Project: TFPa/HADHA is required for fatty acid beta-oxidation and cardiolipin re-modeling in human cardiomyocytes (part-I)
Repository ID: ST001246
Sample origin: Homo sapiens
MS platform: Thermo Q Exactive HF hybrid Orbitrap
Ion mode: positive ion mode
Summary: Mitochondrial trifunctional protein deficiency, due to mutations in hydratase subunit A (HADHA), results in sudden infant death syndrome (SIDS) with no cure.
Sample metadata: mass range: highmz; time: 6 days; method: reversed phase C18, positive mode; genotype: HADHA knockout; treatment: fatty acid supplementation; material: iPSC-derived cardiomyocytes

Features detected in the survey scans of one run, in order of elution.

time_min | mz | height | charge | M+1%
6.11 | 1502.126 | 3.7e4 | - | -
6.11 | 1505.128 | 3.6e4 | - | -
6.11 | 1534.079 | 3.4e5 | 1 | 86
6.11 | 1561.095 | 1.5e5 | - | -
6.11 | 1548.601 | 9.6e4 | 1 | 57
6.11 | 1211.739 | 8.3e4 | - | -
6.11 | 1448.105 | 6.5e4 | - | -
6.11 | 1911.393 | 6.3e4 | 1 | 80
6.11 | 1902.885 | 4.3e4 | - | -
6.11 | 1897.385 | 4.2e4 | 2 | 122
6.11 | 1899.389 | 4.0e4 | 1 | 79
6.11 | 1547.609 | 3.9e4 | - | -
6.12 | 1557.065 | 2.0e5 | - | -
6.12 | 1529.083 | 4.6e4 | - | -
6.12 | 1256.004 | 4.5e4 | 1 | 106
6.13 | 1556.063 | 1.9e5 | - | -
6.13 | 1465.093 | 4.2e4 | - | -
6.13 | 1449.110 | 6.0e4 | - | -
6.13 | 1550.041 | 4.4e4 | - | -
6.13 | 1470.088 | 4.4e4 | - | -
6.13 | 1559.065 | 4.3e4 | - | -
6.14 | 1908.281 | 3.7e4 | - | -
6.15 | 1462.084 | 4.1e5 | 1 | 86
6.15 | 1484.064 | 2.2e5 | 1 | 99
6.15 | 1506.044 | 1.8e5 | 1 | 98
6.15 | 1402.159 | 1.7e5 | 1 | 87
6.15 | 1308.083 | 9.5e4 | 1 | 94
6.15 | 1582.074 | 8.9e4 | 1 | 104
6.15 | 1231.713 | 8.0e4 | 1 | 67
6.15 | 1386.162 | 7.2e4 | 1 | 77
6.15 | 1471.088 | 5.6e4 | - | -
6.15 | 1567.182 | 5.3e4 | - | -
6.15 | 1450.113 | 4.1e4 | 1 | 49
6.16 | 1417.807 | 2.1e5 | 1 | 81
6.16 | 1510.076 | 1.8e5 | 1 | 107
6.16 | 1532.051 | 1.3e5 | 1 | 106
6.16 | 1541.072 | 5.6e4 | - | -
6.16 | 1428.175 | 4.2e4 | - | -
6.16 | 1496.103 | 2.4e5 | 1 | 81
6.16 | 1376.141 | 1.8e5 | 1 | 102
6.16 | 1257.071 | 9.5e4 | 1 | 101
6.16 | 1286.097 | 8.0e4 | 1 | 73
6.16 | 1587.131 | 7.2e4 | - | -
6.16 | 1391.790 | 7.1e4 | 1 | 45
6.16 | 1579.148 | 6.6e4 | - | -
6.16 | 1412.179 | 5.8e4 | 1 | 62
6.16 | 1381.827 | 5.6e4 | 1 | 79
6.16 | 1361.663 | 5.1e4 | - | -
6.16 | 1384.142 | 5.1e4 | 1 | 76
6.16 | 1942.334 | 4.5e4 | - | -
6.16 | 1359.602 | 4.2e4 | 2 | 168
6.17 | 1488.098 | 4.0e5 | 1 | 94
6.17 | 1354.896 | 1.9e5 | 1 | 75
6.17 | 1569.095 | 5.9e4 | - | -
6.17 | 1382.921 | 5.1e4 | 1 | 72
6.17 | 1371.177 | 4.5e4 | - | -
6.17 | 1348.113 | 4.1e4 | - | -
6.17 | 1356.080 | 3.6e4 | - | -
6.18 | 1375.822 | 3.4e5 | 1 | 78
6.18 | 1334.086 | 3.1e5 | 1 | 82
6.18 | 1344.166 | 3.0e5 | 1 | 82
6.18 | 1319.858 | 2.8e5 | 1 | 85
6.18 | 1570.210 | 2.7e5 | - | -
6.18 | 1564.151 | 2.4e5 | 1 | 74
6.18 | 1562.203 | 1.5e5 | - | -
6.18 | 1342.099 | 1.4e5 | 1 | 91
6.18 | 1350.809 | 1.1e5 | - | -
6.18 | 1572.151 | 1.1e5 | 1 | 87
6.18 | 1582.179 | 9.7e4 | 1 | 108
6.18 | 1577.216 | 7.8e4 | - | -
6.18 | 1933.296 | 7.6e4 | - | -
6.18 | 1599.179 | 6.5e4 | - | -
6.18 | 1593.194 | 6.3e4 | - | -
6.18 | 1505.611 | 5.9e4 | - | -
6.18 | 1509.618 | 3.7e4 | - | -
6.19 | 1312.111 | 2.5e5 | 1 | 88
6.19 | 1320.119 | 1.5e5 | 1 | 72
6.19 | 1514.616 | 1.4e5 | 1 | 115
6.19 | 1958.890 | 3.8e4 | - | -
6.20 | 1518.618 | 4.0e5 | 1 | 63
6.20 | 1568.200 | 3.3e5 | 1 | 106
6.20 | 1560.195 | 3.2e5 | 1 | 99
6.20 | 1890.901 | 2.7e5 | 2 | 164
6.20 | 1462.122 | 2.5e5 | 1 | 98
6.20 | 1910.894 | 2.5e5 | 2 | 127
6.20 | 1917.390 | 1.9e5 | 1 | 127
6.20 | 1586.215 | 1.8e5 | 1 | 123
6.20 | 1544.191 | 1.7e5 | - | -
6.20 | 1550.158 | 1.7e5 | - | -
6.20 | 1590.173 | 1.6e5 | 1 | 94
6.20 | 1883.907 | 1.4e5 | 2 | 254
6.20 | 1470.126 | 1.4e5 | 1 | 91
6.20 | 1349.809 | 1.4e5 | - | -
6.20 | 1926.886 | 1.3e5 | 1 | 71
6.20 | 1293.841 | 1.2e5 | 1 | 106
6.20 | 1507.625 | 1.2e5 | 1 | 48
6.20 | 1500.356 | 1.2e5 | - | -
6.20 | 1511.629 | 1.1e5 | 2 | 246
6.20 | 1541.603 | 1.1e5 | - | -
6.20 | 1492.351 | 1.1e5 | - | -
6.20 | 1328.877 | 1.1e5 | 1 | 80
6.20 | 1571.219 | 9.9e4 | - | -
6.20 | 1873.916 | 7.8e4 | - | -
6.20 | 1484.108 | 6.9e4 | 1 | 79
6.20 | 1935.353 | 5.8e4 | - | -
6.20 | 1351.809 | 5.7e4 | - | -
6.20 | 1480.133 | 4.6e4 | - | -
6.21 | 1522.619 | 3.7e5 | 1 | 61
6.21 | 1526.612 | 2.6e5 | 1 | 63
6.21 | 1529.609 | 2.5e5 | 2 | 295
6.21 | 1533.127 | 2.5e5 | - | -
6.21 | 1533.610 | 2.4e5 | 1 | 64
6.21 | 1910.398 | 2.3e5 | 1 | 135
6.21 | 1919.896 | 2.1e5 | - | -
6.21 | 1594.219 | 2.0e5 | 1 | 95
6.21 | 1925.391 | 1.9e5 | - | -
6.21 | 1545.221 | 1.9e5 | 1 | 118
6.21 | 1916.902 | 1.8e5 | 1 | 108
6.21 | 1525.608 | 1.7e5 | - | -
6.21 | 1920.398 | 1.7e5 | - | -
6.21 | 1537.606 | 1.6e5 | 1 | 72
6.21 | 1879.905 | 1.6e5 | 2 | 192
6.21 | 1552.088 | 1.5e5 | - | -
6.21 | 1541.592 | 1.3e5 | - | -
6.21 | 1923.893 | 1.2e5 | - | -
6.21 | 1553.241 | 1.2e5 | 1 | 136
6.21 | 1482.129 | 7.8e4 | - | -
6.21 | 1616.187 | 7.3e4 | - | -
6.21 | 1875.899 | 7.1e4 | 2 | 174
6.21 | 1503.618 | 6.8e4 | 1 | 46
6.21 | 1575.220 | 6.5e4 | - | -
6.21 | 1563.582 | 6.3e4 | - | -
6.21 | 1869.912 | 4.9e4 | 2 | 126
6.22 | 1909.901 | 2.4e5 | - | -
6.22 | 1553.119 | 1.5e5 | 1 | 83
6.23 | 1909.406 | 2.3e5 | - | -
6.23 | 1542.606 | 1.1e5 | 1 | 101
6.24 | 1547.112 | 2.3e5 | - | -
6.24 | 1916.399 | 1.9e5 | 1 | 102
6.24 | 1919.396 | 1.9e5 | - | -
6.24 | 1920.895 | 1.8e5 | 1 | 115
6.24 | 1921.397 | 1.7e5 | 2 | 121
6.24 | 1544.606 | 1.6e5 | 1 | 53
6.24 | 1540.601 | 1.6e5 | - | -
6.24 | 1926.398 | 1.5e5 | 1 | 105
6.24 | 1925.893 | 1.5e5 | 1 | 98
6.24 | 1535.623 | 1.4e5 | 1 | 93
6.24 | 1585.268 | 1.4e5 | 1 | 72
6.24 | 1924.403 | 1.2e5 | 2 | 123
6.24 | 1532.625 | 1.2e5 | - | -
6.24 | 1539.620 | 1.1e5 | 1 | 89
6.24 | 1942.885 | 9.1e4 | - | -
6.24 | 1579.260 | 9.0e4 | 1 | 35
6.24 | 1576.173 | 8.6e4 | 1 | 76
6.24 | 1551.601 | 8.1e4 | 1 | 73
6.24 | 1528.617 | 7.9e4 | - | -
6.24 | 1937.401 | 7.5e4 | 2 | 132
6.24 | 1948.923 | 7.0e4 | - | -
6.24 | 1955.398 | 7.0e4 | 1 | 94
6.24 | 1567.207 | 6.6e4 | - | -
6.24 | 1960.368 | 5.5e4 | - | -
6.24 | 1977.392 | 3.8e4 | - | -
6.24 | 1558.066 | 2.7e5 | 1 | 97
6.24 | 1556.152 | 2.4e5 | 1 | 95
6.24 | 1385.865 | 1.9e5 | 1 | 84
6.24 | 1599.237 | 9.0e4 | 1 | 116
6.24 | 1944.896 | 8.7e4 | 1 | 73
6.24 | 1942.421 | 8.6e4 | 1 | 88
6.24 | 1550.621 | 8.1e4 | 1 | 106
6.24 | 1949.897 | 8.0e4 | - | -
6.24 | 1607.248 | 7.7e4 | 1 | 60
6.24 | 1948.379 | 6.2e4 | 1 | 115
6.24 | 1946.382 | 5.8e4 | 2 | 140
6.24 | 1963.407 | 5.7e4 | - | -
6.24 | 1560.586 | 5.2e4 | - | -
6.24 | 1363.059 | 5.2e4 | - | -
6.24 | 1959.891 | 5.1e4 | 1 | 104
6.24 | 1621.232 | 5.0e4 | 1 | 75
6.24 | 1447.185 | 4.9e4 | 1 | 51
6.24 | 1967.355 | 4.7e4 | - | -
6.24 | 1572.602 | 4.6e4 | - | -
6.24 | 1617.199 | 4.3e4 | - | -
6.24 | 1211.012 | 3.8e4 | - | -
6.24 | 1969.359 | 3.7e4 | 1 | 147
6.24 | 1562.609 | 3.6e4 | 1 | 154
6.25 | 1208.000 | 2.7e5 | 1 | 82
6.25 | 1566.074 | 2.6e5 | 1 | 87
6.25 | 1570.109 | 2.4e5 | 1 | 98
6.25 | 1574.098 | 8.3e4 | 1 | 96
6.25 | 1952.902 | 7.0e4 | 2 | 127
6.25 | 1557.603 | 6.7e4 | 1 | 82
6.25 | 1947.891 | 6.7e4 | - | -
6.25 | 1954.883 | 6.1e4 | 1 | 81
6.25 | 1959.401 | 5.9e4 | - | -
6.25 | 1951.393 | 5.7e4 | 1 | 135
6.25 | 1962.376 | 4.8e4 | - | -
6.25 | 1973.384 | 4.6e4 | 1 | 76
6.25 | 1967.896 | 4.4e4 | 1 | 98
6.25 | 1570.608 | 4.2e4 | - | -
6.25 | 1602.072 | 4.1e4 | - | -
6.25 | 1974.887 | 4.1e4 | 2 | 122
6.25 | 1964.383 | 3.9e4 | 1 | 93
6.25 | 1970.939 | 3.8e4 | - | -
6.26 | 1562.099 | 1.6e5 | 1 | 100
6.26 | 1578.120 | 1.0e5 | 1 | 108
6.26 | 1584.082 | 9.2e4 | 1 | 102
6.26 | 1362.099 | 6.1e4 | 1 | 57
6.26 | 1567.628 | 4.8e4 | - | -
6.26 | 1568.598 | 4.6e4 | - | -
6.26 | 1592.090 | 1.2e5 | 1 | 112
6.26 | 1207.056 | 1.0e5 | - | -
6.26 | 1210.009 | 9.7e4 | - | -
6.26 | 1561.181 | 8.4e4 | - | -
6.26 | 1588.130 | 6.3e4 | - | -
6.26 | 1600.094 | 6.1e4 | 1 | 99
6.26 | 1955.425 | 4.0e4 | - | -
6.26 | 1966.923 | 3.8e4 | 1 | 80
6.26 | 1650.054 | 3.7e4 | 1 | 126
6.27 | 1387.110 | 4.0e4 | 1 | 109
6.28 | 1208.064 | 4.6e4 | 1 | 40
6.29 | 1234.018 | 1.5e5 | 1 | 92
6.29 | 1291.864 | 9.8e4 | 1 | 77
6.29 | 1233.072 | 7.3e4 | 1 | 46
6.31 | 1249.847 | 3.7e4 | - | -
6.31 | 1309.813 | 4.1e5 | 1 | 75
6.31 | 1261.040 | 2.0e5 | 1 | 42
6.31 | 1303.796 | 6.0e4 | 1 | 70
6.32 | 1367.771 | 7.2e4 | 1 | 69
6.32 | 1260.035 | 2.3e5 | - | -
6.33 | 1247.839 | 1.1e5 | 1 | 75
6.34 | 1389.128 | 1.6e5 | 1 | 92
6.34 | 1413.128 | 4.3e4 | 1 | 105
6.35 | 1687.090 | 4.1e4 | 1 | 76
6.35 | 1626.120 | 2.1e5 | 1 | 96
6.35 | 1572.165 | 1.6e5 | 1 | 86
6.35 | 1596.128 | 1.2e5 | 1 | 89
6.35 | 1643.105 | 4.9e4 | 1 | 84
6.35 | 1617.091 | 4.1e4 | - | -
6.35 | 1594.649 | 3.9e4 | - | -
6.35 | 1616.618 | 3.8e4 | 1 | 74
6.36 | 1604.136 | 3.1e5 | 1 | 100
6.36 | 1550.189 | 2.7e5 | 1 | 98
6.36 | 1528.210 | 2.7e5 | 1 | 95
6.36 | 1526.161 | 1.8e5 | 1 | 80
6.36 | 1548.143 | 1.2e5 | 1 | 94
6.36 | 1593.110 | 9.0e4 | - | -
6.36 | 1564.177 | 8.3e4 | - | -
6.36 | 1618.107 | 8.2e4 | 1 | 91
6.36 | 1538.176 | 7.8e4 | 1 | 37
6.36 | 1565.161 | 7.3e4 | 1 | 106
6.36 | 1684.081 | 5.6e4 | - | -
6.36 | 1582.655 | 5.3e4 | 1 | 70
6.36 | 1570.654 | 4.9e4 | - | -
6.36 | 1604.634 | 4.7e4 | 1 | 87
6.36 | 1971.931 | 4.4e4 | - | -
6.36 | 1590.636 | 4.3e4 | 2 | 117
6.36 | 1661.073 | 4.0e4 | 1 | 92
6.36 | 1496.240 | 3.8e4 | 1 | 98
6.36 | 1994.428 | 3.7e4 | - | -
6.36 | 1546.153 | 5.5e4 | 1 | 88
6.36 | 1979.922 | 5.5e4 | 1 | 80
6.36 | 1587.143 | 5.2e4 | 1 | 122
6.36 | 1976.922 | 4.9e4 | 1 | 99
6.36 | 1987.918 | 4.1e4 | 1 | 107
6.36 | 1986.424 | 3.9e4 | 1 | 92
6.36 | 1961.937 | 3.8e4 | 1 | 95
6.36 | 1620.232 | 1.2e5 | 1 | 110
6.36 | 1502.193 | 1.0e5 | 1 | 95
6.36 | 1577.654 | 6.2e4 | - | -
6.36 | 1664.195 | 5.6e4 | 1 | 104
6.36 | 1579.637 | 5.1e4 | 1 | 141
6.36 | 1988.912 | 4.8e4 | 1 | 88
6.37 | 1606.145 | 1.8e5 | 1 | 42
6.37 | 1570.131 | 1.1e5 | 1 | 85
6.37 | 1524.174 | 9.9e4 | 1 | 95
6.37 | 1603.115 | 8.6e4 | - | -
6.37 | 1591.634 | 6.3e4 | 1 | 96
6.37 | 1967.928 | 5.2e4 | 1 | 129
6.37 | 1915.382 | 4.6e4 | 1 | 72
6.37 | 1994.920 | 3.8e4 | 1 | 90
6.37 | 1936.345 | 3.6e4 | 1 | 106
6.37 | 1559.153 | 1.3e5 | - | -
6.37 | 1581.136 | 1.3e5 | - | -
6.37 | 1642.213 | 1.3e5 | 1 | 105
6.37 | 1554.206 | 8.9e4 | 1 | 48
6.37 | 1616.201 | 6.2e4 | - | -
6.37 | 1685.084 | 5.9e4 | 1 | 95
6.37 | 1978.924 | 5.8e4 | - | -
6.37 | 1981.927 | 5.2e4 | 1 | 78
6.37 | 1594.215 | 5.1e4 | 1 | 126
6.37 | 1970.933 | 4.9e4 | - | -
6.37 | 1972.936 | 4.6e4 | 1 | 91
6.37 | 1583.657 | 3.9e4 | - | -
6.37 | 1500.140 | 3.6e4 | 1 | 87
6.37 | 1968.438 | 4.5e4 | 2 | 150
6.37 | 1971.427 | 4.0e4 | 1 | 97
6.37 | 1977.421 | 4.0e4 | 1 | 99
6.38 | 1602.623 | 4.4e4 | 1 | 86
6.38 | 1617.214 | 6.1e4 | - | -
6.38 | 1556.643 | 5.0e4 | 1 | 82
6.38 | 1914.376 | 4.6e4 | - | -
6.38 | 1567.133 | 4.5e4 | 2 | 151
6.38 | 1676.082 | 3.7e4 | - | -
6.38 | 1578.116 | 3.1e5 | 1 | 103
6.38 | 1508.143 | 2.4e5 | 1 | 94
6.38 | 1600.099 | 2.2e5 | 1 | 100
6.38 | 1530.123 | 1.4e5 | 1 | 102
6.38 | 1592.109 | 9.3e4 | - | -
6.38 | 1578.639 | 6.4e4 | - | -
6.38 | 1595.107 | 5.9e4 | - | -
6.38 | 1576.640 | 5.1e4 | - | -
6.38 | 1615.108 | 4.6e4 | - | -
6.38 | 1555.117 | 4.6e4 | - | -
6.38 | 1616.089 | 4.5e4 | - | -
6.38 | 1888.362 | 4.5e4 | 1 | 119
6.38 | 1911.341 | 3.9e4 | 1 | 70
6.38 | 1932.306 | 3.7e4 | 1 | 105
6.40 | 1658.060 | 5.5e4 | 1 | 103
6.40 | 1566.122 | 4.0e4 | - | -
6.40 | 1214.730 | 3.6e4 | - | -
6.40 | 1361.866 | 3.7e5 | 1 | 74
6.40 | 1552.100 | 7.6e4 | 1 | 94
6.40 | 1574.090 | 7.1e4 | 1 | 95
6.41 | 1335.853 | 1.4e5 | 1 | 79
6.41 | 1339.885 | 5.6e4 | 1 | 67
6.46 | 1475.064 | 7.0e4 | 1 | 46
6.46 | 1453.082 | 6.0e4 | - | -
6.46 | 1235.745 | 4.6e4 | - | -
6.47 | 1474.060 | 8.0e4 | - | -
6.47 | 1452.079 | 6.3e4 | - | -
6.47 | 1568.102 | 4.8e4 | 1 | 85
6.47 | 1408.115 | 8.7e4 | 1 | 93
6.47 | 1480.102 | 8.4e4 | - | -
6.47 | 1430.097 | 7.7e4 | 1 | 94
6.47 | 1558.035 | 4.7e4 | - | -
6.47 | 1234.734 | 4.4e4 | - | -
6.47 | 1459.128 | 4.1e4 | - | -
6.47 | 1560.035 | 4.0e4 | 1 | 65
6.47 | 1546.122 | 3.9e4 | 1 | 91
6.47 | 1524.146 | 4.1e4 | - | -
6.48 | 1481.111 | 3.9e4 | - | -
6.48 | 1559.037 | 4.4e4 | - | -
6.48 | 1586.053 | 4.3e4 | - | -
6.48 | 1578.124 | 4.0e4 | 1 | 91
6.48 | 1500.075 | 1.7e5 | 1 | 93
6.48 | 1478.093 | 1.6e5 | 1 | 89
6.48 | 1553.108 | 4.3e4 | - | -
6.48 | 1255.715 | 4.3e4 | 1 | 71
6.48 | 1529.098 | 3.7e4 | - | -
6.49 | 1434.130 | 2.4e5 | 1 | 85
6.49 | 1456.112 | 2.1e5 | 1 | 91
6.49 | 1526.089 | 2.0e5 | - | -
6.49 | 1373.869 | 1.7e5 | 1 | 79
6.49 | 1233.732 | 6.5e4 | - | -
6.49 | 1556.144 | 4.9e4 | - | -
6.49 | 1503.077 | 4.3e4 | - | -
6.49 | 1584.045 | 4.2e4 | 1 | 106
6.49 | 1528.089 | 8.8e4 | - | -
6.49 | 1350.861 | 3.7e4 | - | -
6.50 | 1527.093 | 1.7e5 | - | -
6.50 | 1522.671 | 3.8e4 | - | -
6.50 | 1347.852 | 3.3e5 | 1 | 79
6.50 | 1504.106 | 2.1e5 | 1 | 92
6.50 | 1512.177 | 8.5e4 | - | -
6.50 | 1480.206 | 6.8e4 | 1 | 105
6.50 | 1645.174 | 5.5e4 | 1 | 113
6.50 | 1532.139 | 4.7e4 | 1 | 132
6.50 | 1556.670 | 3.9e4 | 2 | 161
6.51 | 1482.125 | 3.5e5 | 1 | 90
6.51 | 1211.751 | 1.7e5 | 1 | 73
6.51 | 1585.214 | 6.5e4 | - | -
6.51 | 1568.677 | 6.3e4 | 1 | 102
6.51 | 1616.695 | 6.3e4 | - | -
6.51 | 1523.677 | 6.2e4 | 2 | 112
6.51 | 1594.119 | 5.3e4 | 1 | 81
6.51 | 1522.169 | 4.9e4 | - | -
6.51 | 1559.689 | 4.6e4 | - | -
6.51 | 1270.402 | 4.6e4 | - | -
6.51 | 1545.668 | 4.3e4 | 2 | 126
6.51 | 1584.205 | 4.1e4 | - | -
6.51 | 1547.682 | 3.8e4 | - | -
6.51 | 1927.997 | 3.7e4 | - | -
6.51 | 1663.352 | 2.4e5 | 1 | 112
6.51 | 1211.443 | 1.9e5 | 2 | 136
6.51 | 1581.183 | 1.1e5 | 1 | 97
6.51 | 1240.421 | 1.0e5 | 2 | 136
6.51 | 1953.019 | 7.6e4 | - | -
6.51 | 1617.265 | 6.9e4 | - | -
6.51 | 1502.157 | 4.5e4 | 1 | 99
6.52 | 1565.736 | 3.3e5 | 1 | 62
6.52 | 1572.124 | 9.5e4 | 1 | 129
6.52 | 1574.237 | 7.1e4 | 2 | 179
6.52 | 1557.677 | 5.0e4 | 2 | 173
6.52 | 1243.440 | 4.8e4 | - | -
6.53 | 1655.239 | 3.8e5 | 1 | 107
6.53 | 1608.804 | 3.6e5 | - | -
6.53 | 1550.145 | 3.1e5 | 1 | 105
6.53 | 1611.739 | 2.8e5 | 1 | 32
6.53 | 1630.813 | 2.7e5 | 1 | 45
6.53 | 1600.747 | 2.7e5 | 1 | 55
